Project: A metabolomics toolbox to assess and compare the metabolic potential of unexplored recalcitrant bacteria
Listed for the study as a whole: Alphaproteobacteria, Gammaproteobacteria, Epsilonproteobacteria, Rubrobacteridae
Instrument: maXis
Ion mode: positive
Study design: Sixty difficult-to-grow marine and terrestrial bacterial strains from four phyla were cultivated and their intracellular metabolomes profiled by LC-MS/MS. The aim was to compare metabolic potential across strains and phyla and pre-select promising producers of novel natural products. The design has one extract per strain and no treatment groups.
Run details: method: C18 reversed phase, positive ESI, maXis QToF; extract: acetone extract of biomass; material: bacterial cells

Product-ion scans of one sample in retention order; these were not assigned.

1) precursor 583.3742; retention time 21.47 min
```
(226.9524,1)
(242.9259,1)
(311.2946,2)
(312.2983,1)
(549.3502,1)
(552.3560,6)
(552.8574,3)
(583.3742,100)
```

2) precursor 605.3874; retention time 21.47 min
```
(90.9773,1)
(158.9634,2)
(226.9519,1)
(265.9630,2)
(311.2942,3)
(574.3677,12)
(574.8694,5)
(605.3868,100)
```

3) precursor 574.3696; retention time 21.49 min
```
(337.3121,2)
(338.3142,1)
(571.8641,1)
(572.3701,1)
(574.3683,100)
```

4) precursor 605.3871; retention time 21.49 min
```
(90.9766,1)
(265.9614,1)
(311.2948,2)
(312.2967,1)
(574.3694,11)
(574.8713,5)
(605.3872,100)
```

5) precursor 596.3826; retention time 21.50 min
```
(226.9517,2)
(256.9629,3)
(337.3102,1)
(561.3625,3)
(561.8672,2)
(596.3823,100)
```

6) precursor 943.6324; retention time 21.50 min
```
(90.9769,4)
(226.9524,5)
(808.5854,5)
(941.6497,5)
(943.6322,100)
```

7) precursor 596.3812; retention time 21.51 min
```
(226.9524,1)
(311.2960,1)
(337.3104,2)
(561.3595,2)
(596.3818,100)
```

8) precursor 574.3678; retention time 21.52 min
```
(337.3110,1)
(574.3691,100)
```

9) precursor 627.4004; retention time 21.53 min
```
(226.9520,3)
(311.2949,3)
(596.3817,17)
(596.8835,5)
(627.4011,100)
```

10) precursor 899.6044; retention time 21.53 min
```
(90.9772,4)
(226.9515,5)
(897.6180,5)
(899.6064,100)
```

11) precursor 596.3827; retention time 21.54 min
```
(226.9524,2)
(337.3101,1)
(338.3130,1)
(596.3818,100)
```

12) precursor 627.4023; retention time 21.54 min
```
(311.2962,2)
(596.3821,14)
(596.8831,6)
(597.3868,2)
(627.4012,100)
```

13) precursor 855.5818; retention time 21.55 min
```
(90.9769,3)
(226.9525,11)
(649.4415,3)
(789.5369,3)
(855.5805,100)
```

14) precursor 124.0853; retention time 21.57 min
```
(62.9292,2)
(64.9269,1)
(77.0388,2)
(79.0542,2)
(82.0650,1)
(83.0599,5)
(106.0650,2)
(107.0724,2)
(122.0964,28)
(124.0868,100)
```

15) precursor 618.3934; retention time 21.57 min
```
(583.3734,3)
(616.3970,3)
(618.3952,100)
```

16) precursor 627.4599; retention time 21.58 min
```
(197.0788,16)
(596.3818,21)
(596.8842,10)
(627.4596,100)
```

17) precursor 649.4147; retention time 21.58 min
```
(219.0601,8)
(226.9516,4)
(242.9254,4)
(618.3959,17)
(618.8969,7)
(619.4027,3)
(647.4181,3)
(649.4163,100)
```

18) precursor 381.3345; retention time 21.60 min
```
(379.3183,12)
(381.3341,100)
```

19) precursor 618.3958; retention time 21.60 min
```
(616.3975,9)
(618.3953,100)
```

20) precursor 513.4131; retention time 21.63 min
```
(242.9262,3)
(513.4119,100)
```

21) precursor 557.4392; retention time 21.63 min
```
(226.9521,3)
(557.4383,100)
```

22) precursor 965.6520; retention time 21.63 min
```
(90.9766,4)
(226.9525,4)
(965.6505,100)
```

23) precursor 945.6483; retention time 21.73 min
```
(226.9516,2)
(808.5812,1)
(945.6489,100)
```

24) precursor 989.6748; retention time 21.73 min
```
(90.9770,2)
(989.6740,100)
```

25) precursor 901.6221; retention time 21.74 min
```
(226.9520,1)
(901.6227,100)
```

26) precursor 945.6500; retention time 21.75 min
```
(226.9526,2)
(808.5863,1)
(945.6484,100)
```

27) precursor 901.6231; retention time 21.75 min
```
(90.9768,1)
(226.9520,2)
(901.6229,100)
```

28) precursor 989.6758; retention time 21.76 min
```
(226.9516,2)
(987.6442,2)
(989.6741,100)
```

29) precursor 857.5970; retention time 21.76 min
```
(90.9770,2)
(226.9521,3)
(857.5965,100)
```

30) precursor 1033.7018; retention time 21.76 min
```
(309.2789,3)
(1031.6818,2)
(1033.7006,100)
```

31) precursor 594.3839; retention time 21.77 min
```
(199.1331,1)
(594.3843,100)
```

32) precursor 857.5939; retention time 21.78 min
```
(90.9774,3)
(226.9525,4)
(857.5963,100)
```

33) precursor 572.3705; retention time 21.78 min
```
(571.4559,10)
(572.3718,100)
(572.4557,3)
```

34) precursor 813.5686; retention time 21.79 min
```
(184.0728,6)
(226.9509,3)
(813.5695,100)
```

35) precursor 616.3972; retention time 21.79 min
```
(199.1331,2)
(311.2940,1)
(616.3973,100)
```

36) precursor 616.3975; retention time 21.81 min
```
(199.1328,2)
(614.4326,2)
(616.3970,100)
```

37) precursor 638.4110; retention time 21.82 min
```
(199.1330,3)
(636.3988,2)
(638.4108,100)
```

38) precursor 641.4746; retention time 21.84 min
```
(211.0950,11)
(226.9501,3)
(607.4025,3)
(610.4050,3)
(638.9121,33)
(639.4128,26)
(639.9120,14)
(641.4751,100)
```

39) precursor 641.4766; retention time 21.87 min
```
(211.0940,8)
(610.4048,11)
(638.9124,33)
(639.4120,39)
(639.9122,19)
(641.4737,100)
```

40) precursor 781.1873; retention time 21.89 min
```
(226.9528,11)
(781.1883,100)
```

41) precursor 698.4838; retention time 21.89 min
```
(90.9762,3)
(226.9515,5)
(663.4351,2)
(695.9589,3)
(696.4511,3)
(696.9434,2)
(698.4856,100)
```

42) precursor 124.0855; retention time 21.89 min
```
(62.9285,2)
(64.9270,2)
(77.0382,2)
(79.0542,1)
(82.0649,2)
(83.0601,7)
(106.0656,3)
(107.0724,2)
(122.0966,30)
(124.0871,100)
```

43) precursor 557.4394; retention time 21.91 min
```
(226.9520,3)
(557.4383,100)
```

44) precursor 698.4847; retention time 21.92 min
```
(90.9770,2)
(226.9509,5)
(663.4380,3)
(663.9406,4)
(664.4436,3)
(695.9583,4)
(696.4612,3)
(696.9420,3)
(698.4852,100)
```

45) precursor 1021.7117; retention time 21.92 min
```
(1019.6933,6)
(1021.7135,100)
```

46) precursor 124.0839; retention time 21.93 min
```
(62.9284,2)
(64.9269,2)
(77.0385,1)
(79.0542,1)
(82.0646,1)
(83.0602,7)
(106.0653,3)
(107.0726,1)
(121.0882,1)
(122.0963,27)
(124.0869,100)
```

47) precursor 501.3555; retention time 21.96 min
```
(90.9768,5)
(158.9646,5)
(226.9517,15)
(458.3674,3)
(499.3382,6)
(501.3561,100)
```

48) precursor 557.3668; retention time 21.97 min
```
(557.3657,100)
(557.4378,16)
```

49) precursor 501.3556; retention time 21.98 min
```
(90.9768,7)
(158.9644,8)
(226.9519,12)
(457.3648,2)
(499.3394,4)
(501.3562,100)
```

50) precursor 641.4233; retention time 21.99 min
```
(171.1391,1)
(639.4106,1)
(641.4230,100)
```

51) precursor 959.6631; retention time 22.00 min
```
(226.9525,2)
(959.6620,100)
```

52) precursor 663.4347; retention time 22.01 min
```
(309.2784,1)
(457.3630,4)
(458.3661,2)
(593.3379,1)
(631.4099,1)
(661.4642,1)
(663.4352,100)
```

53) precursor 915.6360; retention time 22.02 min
```
(226.9516,4)
(915.6371,100)
```

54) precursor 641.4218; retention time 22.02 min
```
(639.4020,2)
(641.4229,100)
```

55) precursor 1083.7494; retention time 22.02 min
```
(771.5223,3)
(843.5416,3)
(943.6308,3)
(957.6483,3)
(969.6505,2)
(1081.7374,28)
(1083.7500,100)
```

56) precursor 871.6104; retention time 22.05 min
```
(226.9528,5)
(871.6114,100)
```

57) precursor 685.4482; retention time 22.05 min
```
(309.2785,2)
(617.3799,2)
(618.3931,1)
(683.4317,2)
(683.9361,1)
(685.4493,100)
```

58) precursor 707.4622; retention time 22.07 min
```
(705.4920,2)
(707.4628,100)
```

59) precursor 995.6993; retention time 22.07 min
```
(90.9772,2)
(226.9514,3)
(591.3651,3)
(727.3376,3)
(993.6829,41)
(995.6996,100)
```

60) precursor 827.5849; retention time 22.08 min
```
(90.9770,3)
(226.9529,3)
(827.5853,100)
```

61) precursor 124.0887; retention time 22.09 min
```
(62.9288,2)
(64.9270,3)
(79.0539,2)
(82.0648,1)
(83.0603,6)
(106.0654,3)
(107.0728,2)
(122.0966,29)
(124.0871,100)
```

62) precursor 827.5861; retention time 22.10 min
```
(827.5853,100)
```

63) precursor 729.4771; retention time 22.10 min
```
(377.1721,3)
(591.3658,19)
(592.3699,9)
(593.3725,2)
(727.5078,42)
(729.4756,100)
```
